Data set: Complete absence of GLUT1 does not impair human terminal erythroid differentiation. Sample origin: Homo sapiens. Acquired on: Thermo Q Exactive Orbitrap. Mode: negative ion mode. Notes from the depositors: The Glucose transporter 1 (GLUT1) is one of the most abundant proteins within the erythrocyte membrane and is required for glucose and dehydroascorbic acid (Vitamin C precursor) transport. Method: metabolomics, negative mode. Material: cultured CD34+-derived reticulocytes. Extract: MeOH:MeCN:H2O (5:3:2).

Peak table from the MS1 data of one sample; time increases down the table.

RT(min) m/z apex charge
3.25 255.1963 9.8e3 -
3.25 423.3842 9.8e3 -
3.25 765.5614 9.1e3 -
3.25 299.1493 8.7e3 -
3.25 829.5348 8.2e3 -
3.25 170.0448 7.7e3 -
3.25 205.1590 7.5e3 -
3.25 112.0388 7.0e3 -
3.25 187.1330 6.8e3 -
3.26 867.4665 6.4e3 -
3.27 139.0135 9.3e3 -
3.27 108.9004 7.7e3 -
3.27 118.0283 6.8e3 -
3.27 172.1413 6.7e3 -
3.27 179.9879 6.3e3 -
3.27 99.0436 8.4e3 -
3.27 161.0443 8.0e3 -
3.27 241.1805 6.1e3 -
3.28 295.2639 2.1e4 -
3.28 125.8987 1.0e4 -
3.28 371.1378 6.5e3 -
3.28 468.2882 5.8e3 -
3.28 190.0136 5.7e3 -
3.29 369.2583 1.0e4 -
3.29 143.0336 6.9e3 -
3.29 867.1863 9.6e3 -
3.29 111.0073 9.1e3 -
3.29 217.8532 8.1e3 -
3.29 745.1383 8.0e3 -
3.29 169.0146 7.5e3 -
3.29 311.2955 7.5e3 -
3.29 779.5181 7.1e3 -
3.29 156.9953 6.5e3 -
3.29 181.0245 6.5e3 -
3.29 136.9632 6.1e3 -
3.29 152.0341 5.1e3 -
3.30 240.0636 6.5e3 -
3.31 547.2500 2.4e4 1
3.31 511.2738 1.6e4 -
3.31 369.3008 1.5e4 -
